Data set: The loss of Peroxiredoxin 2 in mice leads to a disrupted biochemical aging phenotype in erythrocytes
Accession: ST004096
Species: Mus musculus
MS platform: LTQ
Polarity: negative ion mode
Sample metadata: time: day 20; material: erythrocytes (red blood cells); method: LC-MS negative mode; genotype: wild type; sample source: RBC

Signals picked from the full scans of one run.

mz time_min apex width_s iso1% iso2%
435.0 1.89 3.1e4 2 21 9
172.1 1.90 5.4e5 2 10 1
233.8 1.90 1.8e4 2 17 -
218.0 1.90 1.6e4 2 - -
122.4 2.09 1.6e4 6 - -
208.2 2.15 1.8e6 2 12 2
417.1 2.15 2.5e5 2 31 4
416.3 2.15 1.0e5 2 - -
254.0 2.15 7.8e4 2 - -
625.7 2.15 7.0e4 2 21 -
253.2 2.15 2.3e4 2 - -
359.1 2.20 1.8e4 2 23 4
122.3 2.37 1.5e4 5 - -
115.2 2.52 2.9e4 3 - -
123.0 2.65 7.9e4 157 - -
171.2 2.75 2.1e4 12 - -
213.0 2.85 6.3e4 2 - -
274.9 2.85 4.0e4 2 5 -
396.8 2.90 1.7e5 2 25 -
245.8 2.90 2.0e4 2 14 -
198.1 2.90 2.6e6 2 11 -
200.1 2.90 7.8e5 2 11 1
398.8 2.90 9.9e4 2 20 21
243.8 2.90 5.3e4 2 15 -
259.7 2.90 4.4e4 2 - -
259.1 2.90 2.6e4 3 - -
261.7 2.90 2.0e4 2 12 -
233.9 2.90 2.0e4 2 16 -
226.1 3.08 2.7e4 2 - -
462.2 3.13 1.9e4 2 21 15
242.1 3.13 4.4e5 2 15 -
244.0 3.13 4.0e5 2 11 1
486.7 3.13 4.0e4 3 35 -
484.6 3.13 2.4e4 2 - -
488.7 3.13 2.2e4 2 22 4
486.0 3.13 1.8e4 2 - -
143.2 3.64 4.2e4 3 - -
106.5 3.73 2.6e4 4 - -
281.2 3.81 3.8e4 2 17 -
150.1 3.95 2.0e4 5 - -
242.3 3.96 1.5e4 2 - -
158.3 4.04 4.5e6 2 8 1
157.5 4.04 7.8e5 2 - -
156.5 4.04 8.6e4 1 - -
204.1 4.04 3.8e4 3 16 9
314.8 4.04 2.0e4 2 - -
316.8 4.04 1.7e4 2 - -
143.2 4.09 1.3e5 2 12 -
253.2 4.26 1.7e4 3 - -
512.2 4.36 1.8e4 2 23 19
229.0 4.37 3.5e4 3 18 -
211.1 4.55 2.8e4 3 - -
157.2 4.60 1.3e5 2 - -
145.0 4.62 5.0e4 128 - -
293.1 4.64 1.7e5 2 19 4
122.4 4.66 1.7e4 9 - -
243.2 4.68 3.9e5 2 14 2
288.9 4.68 1.5e4 2 24 -
106.4 4.72 3.1e4 22 - -
305.1 4.73 4.0e4 2 19 7
424.8 4.80 7.6e4 2 12 -
311.2 4.80 2.8e4 2 21 -
299.3 4.83 1.7e4 2 24 -
313.2 4.84 4.4e4 2 22 8
190.3 4.92 7.2e6 2 10 1
236.1 4.92 4.7e4 2 18 12
250.9 4.92 1.7e4 3 - -
189.5 4.93 1.8e6 2 - -
188.5 4.93 1.9e5 2 - -
381.2 4.93 3.8e4 2 26 11
257.3 4.93 2.5e4 2 18 9
187.4 4.93 2.1e4 2 - -
235.3 4.93 2.1e4 3 - -
171.2 4.95 8.5e4 2 - -
297.2 4.96 1.9e4 2 - -
339.3 5.01 2.5e4 2 22 -
645.1 5.01 1.5e4 2 45 9
474.7 5.01 6.6e4 2 12 -
412.9 5.01 3.3e4 2 - -
257.2 5.04 2.6e4 3 22 -
211.2 5.06 2.3e4 2 - -
407.3 5.06 2.0e4 1 33 -
279.2 5.07 6.9e4 2 18 -
271.2 5.07 6.4e4 2 18 -
340.5 5.07 4.9e4 3 - -
316.3 5.07 1.8e4 4 - -
292.0 5.07 1.5e4 2 - -
339.3 5.09 8.3e4 2 - -
330.7 5.10 1.9e4 3 - -
377.8 5.11 3.6e4 2 - -
341.2 5.11 2.5e4 2 36 -
338.7 5.11 2.3e5 2 19 -
277.1 5.12 5.3e5 2 18 -
194.2 5.12 4.4e4 2 19 -
338.0 5.12 4.2e4 2 - -
185.2 5.12 3.6e4 13 - -
106.2 5.13 2.2e4 6 - -
353.3 5.13 1.7e4 2 - -
249.2 5.14 2.4e5 2 18 3
310.9 5.14 1.9e5 2 17 6
149.2 5.14 6.0e4 2 - -
310.2 5.14 2.8e4 3 - -
263.2 5.14 2.2e4 2 28 -
742.2 5.15 7.8e4 2 39 14
370.8 5.15 2.3e4 2 - -
362.8 5.16 3.4e4 3 - -
317.2 5.17 3.8e5 1 - -
367.3 5.17 6.4e4 3 24 -
378.7 5.17 3.1e4 3 - -
726.3 5.17 1.7e4 3 31 -
266.4 5.17 1.5e4 2 - -
106.9 5.18 7.4e4 33 - -
290.2 5.18 1.7e4 2 - -
305.2 5.19 1.8e4 3 24 -
355.3 5.19 1.6e4 2 - -
402.2 5.20 2.5e4 2 - -
463.7 5.20 2.4e4 3 - -
222.4 5.21 2.6e4 2 - -
241.2 5.21 2.2e4 3 - -
199.2 5.21 4.0e5 2 15 -
381.3 5.21 2.8e5 2 28 4
359.2 5.23 3.3e4 2 - -
646.2 5.23 7.8e4 2 37 -
124.1 5.23 5.6e4 26 - -
632.1 5.23 1.7e4 2 30 -
269.4 5.24 4.1e4 4 - -
854.4 5.24 1.7e4 10 - -
268.6 5.24 1.5e4 2 - -
412.8 5.25 1.0e5 2 23 10
455.4 5.25 5.9e4 3 - -
395.4 5.25 4.0e4 3 41 -
444.4 5.25 2.0e4 3 - -
326.3 5.25 1.9e4 4 - -
760.4 5.25 1.8e4 3 40 24
443.4 5.25 1.6e4 3 - -
262.1 5.25 1.5e4 3 - -
456.4 5.26 3.6e5 2 - -
453.2 5.26 3.1e4 2 43 -
474.4 5.26 2.8e4 3 - -
417.1 5.26 2.4e4 2 - -
398.4 5.26 1.6e4 3 - -
297.3 5.26 9.3e4 3 20 -
358.8 5.26 3.8e4 2 - -
265.2 5.26 3.8e4 2 - -
250.4 5.26 3.3e4 2 - -
397.3 5.26 2.5e4 3 - -
175.0 5.26 2.3e4 4 - -
357.1 5.26 2.2e4 3 - -
249.3 5.26 1.7e4 4 - -
412.3 5.26 1.5e4 6 - -
296.3 5.27 6.2e4 1 - -
225.3 5.27 4.8e4 2 20 -
295.3 5.27 2.5e4 4 - -
533.4 5.27 1.7e4 2 - -
213.2 5.29 3.8e7 2 13 1
258.9 5.29 4.0e5 2 17 -
426.1 5.29 3.4e5 2 - -
328.3 5.29 3.6e4 2 - -
273.9 5.29 3.2e4 1 - -
151.1 5.29 3.1e4 87 - -
272.9 5.29 2.8e4 2 - -
794.1 5.29 2.7e4 3 - -
388.3 5.29 2.6e4 1 - -
205.2 5.29 2.1e4 2 - -
411.5 5.29 1.9e4 4 - -
233.0 5.29 1.8e4 2 - -
137.1 5.29 1.8e4 151 - -
155.1 5.29 1.6e4 5 - -
426.9 5.29 1.3e6 2 29 4
113.1 5.29 3.1e4 61 - -
475.4 5.29 2.1e4 5 - -
390.0 5.29 2.0e4 2 - -
371.1 5.29 1.9e4 7 - -
532.3 5.29 1.6e4 2 - -
454.7 5.29 1.6e4 1 - -
398.1 5.29 1.5e4 2 - -
416.2 5.29 1.5e4 3 - -
277.2 5.30 2.0e5 2 - -
338.2 5.30 5.7e4 2 - -
310.4 5.30 5.2e4 2 - -
330.7 5.30 2.8e4 4 - -
361.3 5.30 2.3e4 3 - -
401.1 5.30 1.5e4 2 - -
485.2 5.30 1.5e4 2 - -
338.8 5.30 2.0e5 2 17 -
299.3 5.30 1.2e5 2 23 -
399.1 5.30 4.8e4 2 - -
547.6 5.30 2.7e4 2 - -
460.5 5.30 2.5e4 3 37 -
400.2 5.30 2.3e4 4 - -
409.3 5.31 8.0e4 2 24 -
359.2 5.31 4.9e4 2 26 -
383.1 5.31 3.8e4 2 - -
384.4 5.31 2.3e4 2 - -
275.2 5.31 1.7e4 4 - -
385.2 5.32 1.5e5 2 21 -
372.7 5.32 8.3e4 2 25 -
311.2 5.32 2.1e5 2 23 11
324.4 5.32 4.4e4 1 - -
457.2 5.32 1.7e4 7 - -
309.3 5.33 1.8e4 4 - -
512.9 5.33 1.5e4 2 - -
239.3 5.34 4.2e4 2 20 -
481.5 5.34 2.3e4 4 - -
439.2 5.34 2.2e4 2 - -
254.4 5.34 1.4e7 2 16 2
253.6 5.34 5.2e6 2 - -
252.6 5.34 1.0e6 2 - -
508.4 5.34 4.9e5 2 - -
509.3 5.34 4.8e5 2 31 6
300.2 5.34 1.7e5 2 - -
251.4 5.34 1.7e5 2 - -
421.2 5.34 1.0e5 2 16 20
299.3 5.34 7.6e4 2 - -
506.8 5.34 7.0e4 2 - -
250.5 5.34 5.2e4 2 - -
321.4 5.34 4.2e4 2 - -
512.3 5.34 2.0e4 3 - -
249.3 5.34 1.9e4 3 - -
291.3 5.35 1.5e5 3 29 -
352.8 5.35 1.3e5 2 18 -
507.5 5.35 1.0e5 1 - -
482.2 5.35 6.7e4 2 31 -
352.3 5.35 2.6e4 3 - -
467.3 5.35 1.8e4 1 - -
392.3 5.35 1.5e4 3 - -
227.3 5.36 2.0e6 2 14 2
273.0 5.36 2.3e4 1 - -
497.3 5.36 1.5e4 2 - -
277.2 5.36 1.8e5 2 26 -
455.2 5.36 1.9e4 3 48 -
217.1 5.36 1.5e4 2 - -
301.3 5.37 2.6e5 1 23 -
325.2 5.37 3.0e5 2 26 -
386.7 5.37 8.3e4 1 18 -
293.3 5.38 4.0e4 4 29 -
568.2 5.38 3.1e4 2 32 -
656.6 5.38 2.1e4 2 41 -
324.3 5.38 2.1e4 2 - -
544.2 5.39 8.0e4 1 34 11
330.7 5.39 4.3e4 2 - -
453.3 5.39 2.6e4 1 - -
520.2 5.39 1.5e4 2 52 -
253.3 5.40 5.9e5 2 - -
366.9 5.40 6.2e4 3 23 13
429.3 5.40 2.6e4 2 - -
489.3 5.40 1.9e4 2 - -
490.5 5.40 1.8e4 1 - -
386.4 5.40 1.5e4 4 - -
305.3 5.40 1.5e5 3 23 13
270.4 5.40 5.0e4 1 - -
271.4 5.40 3.3e4 2 - -
367.3 5.40 3.2e4 5 - -
398.6 5.40 2.7e4 5 - -
366.4 5.40 2.5e4 2 - -
353.1 5.40 2.3e4 1 - -
636.7 5.40 2.1e4 3 26 -
355.2 5.40 1.5e4 6 - -
259.2 5.41 2.7e4 2 - -
287.1 5.41 2.0e4 3 - -
858.5 5.41 1.9e4 7 66 -
241.3 5.42 8.2e5 3 17 2
327.3 5.42 1.2e5 1 29 -
481.3 5.42 3.9e5 1 31 6
400.7 5.42 3.5e4 3 - -
599.3 5.42 2.5e4 2 22 -
402.8 5.42 2.0e4 2 - -
834.8 5.42 1.9e4 2 - -
396.4 5.42 1.9e4 4 - -
601.2 5.42 1.9e4 2 57 -
583.1 5.42 1.5e4 3 49 -
303.3 5.43 1.4e6 1 23 -
279.3 5.43 7.7e5 1 20 -
339.3 5.43 2.2e5 2 24 9
394.2 5.43 4.3e4 1 25 -
343.3 5.43 3.6e4 3 - -
349.4 5.43 2.8e4 2 - -
348.6 5.43 2.8e4 3 - -
439.3 5.43 2.4e4 2 - -
809.4 5.44 7.8e4 7 50 16
330.5 5.44 3.7e4 3 - -
471.3 5.45 2.3e4 2 - -
472.5 5.45 1.5e4 3 - -
267.3 5.45 9.1e4 2 22 -
329.4 5.45 4.0e4 2 - -
289.1 5.45 2.7e4 2 - -
381.4 5.45 2.2e4 4 - -
320.5 5.45 2.1e4 7 - -
378.3 5.45 1.6e4 3 - -
808.4 5.46 1.7e5 7 - -
830.4 5.47 2.8e5 5 61 24
285.5 5.47 2.1e5 2 - -
489.3 5.47 1.8e5 2 33 15
284.4 5.47 5.8e4 2 - -
286.5 5.47 5.5e5 3 31 7
305.3 5.47 1.1e5 2 18 -
221.3 5.47 6.5e4 2 21 -
380.9 5.47 3.7e4 2 - -
229.2 5.47 2.7e4 3 - -
522.2 5.47 1.7e4 2 48 -
510.9 5.48 4.7e5 1 37 7
301.1 5.48 1.7e5 2 19 -
402.3 5.48 3.1e4 2 - -
659.6 5.48 1.9e4 7 - -
792.6 5.48 1.8e4 3 - -
541.2 5.48 1.8e4 1 - -
420.3 5.48 1.5e4 4 - -
255.3 5.48 9.0e6 2 16 2
473.4 5.48 1.4e6 2 33 6
534.6 5.48 1.3e5 2 24 11
510.2 5.48 1.0e5 3 - -
468.9 5.48 2.5e4 2 - -
760.6 5.49 2.7e4 15 - -
876.5 5.49 1.8e4 2 37 -
404.4 5.50 3.2e4 15 - -
232.3 5.51 1.2e5 2 18 10
718.6 5.51 2.2e4 12 - -
423.0 5.51 1.8e4 5 44 -
281.3 5.51 1.6e6 2 18 -
243.3 5.51 2.2e4 3 - -
396.4 5.51 1.6e4 4 - -
297.4 5.52 5.2e4 4 32 -
269.3 5.52 4.2e5 2 20 -
445.4 5.52 1.5e5 15 42 -
347.4 5.52 2.8e4 15 - -
351.3 5.53 2.2e5 3 31 8
331.3 5.53 2.0e5 7 23 13
359.3 5.53 4.2e4 2 - -
620.8 5.53 1.5e4 2 - -
302.5 5.54 4.2e5 1 23 -
301.6 5.54 1.1e5 2 - -
246.2 5.54 5.3e4 2 20 -
300.5 5.54 3.0e4 2 - -
403.4 5.54 8.4e4 17 - -
759.6 5.54 4.4e4 12 - -
646.7 5.54 2.9e4 8 - -
447.5 5.54 2.6e4 13 - -
105.2 5.54 1.5e4 7 - -
461.3 5.55 1.9e4 4 - -
561.5 5.55 1.6e4 7 - -
248.2 5.56 8.9e4 2 28 8
346.4 5.56 7.3e4 16 - -
399.1 5.56 1.6e4 6 - -
873.6 5.56 5.3e4 12 - -
372.5 5.56 2.2e4 5 - -
380.4 5.56 1.9e4 11 - -
407.1 5.56 1.5e4 4 - -
295.3 5.57 3.0e4 4 - -
208.2 5.57 1.7e4 2 - -
205.2 5.57 5.9e5 2 17 2
500.3 5.57 6.3e4 2 31 -
339.4 5.57 4.4e4 2 - -
794.2 5.57 4.0e4 7 - -
559.5 5.57 3.8e4 7 54 -
314.6 5.57 3.0e4 2 - -
345.3 5.58 2.9e5 16 - -
717.5 5.58 2.9e4 11 - -
373.1 5.58 1.6e4 2 - -
820.3 5.59 3.2e4 4 - -
793.8 5.59 2.5e4 3 - -
532.5 5.60 3.8e4 2 - -
378.4 5.60 2.7e4 3 - -
394.4 5.60 2.5e4 2 - -
807.8 5.61 6.8e4 5 - -
524.3 5.61 4.2e4 2 13 -
602.5 5.61 4.1e4 1 - -
417.4 5.61 2.5e4 5 - -
482.3 5.61 2.2e4 2 46 -
810.1 5.61 2.0e4 3 - -
414.6 5.61 1.7e4 3 - -
441.3 5.61 1.6e4 4 - -
195.2 5.61 1.6e4 2 - -
318.6 5.62 2.9e7 2 18 2
317.8 5.62 8.2e6 2 - -
637.5 5.62 5.2e6 2 30 6
636.3 5.62 3.0e6 2 - -
316.7 5.62 1.1e6 2 - -
364.3 5.62 5.6e5 2 24 4
834.5 5.62 1.4e5 5 57 29
416.5 5.62 5.1e4 2 - -
172.3 5.62 4.5e4 70 - -
379.1 5.62 3.9e4 1 - -
532.1 5.62 3.5e4 3 - -
484.3 5.62 3.2e4 2 - -
795.3 5.62 3.0e4 2 - -
442.4 5.62 2.9e4 2 - -
402.5 5.62 2.2e4 4 - -
660.9 5.62 2.1e4 2 - -
723.5 5.62 2.0e4 2 - -
526.2 5.62 1.9e4 4 - -
604.7 5.62 1.9e4 4 - -
531.3 5.62 1.8e4 2 - -
857.6 5.62 1.6e4 5 - -
131.2 5.62 1.5e4 18 - -
431.2 5.62 1.5e4 4 - -
605.6 5.62 1.5e4 3 45 -
363.4 5.62 1.8e5 2 - -
634.6 5.62 1.4e5 2 - -
315.7 5.62 1.2e5 2 - -
806.4 5.62 8.0e4 3 - -
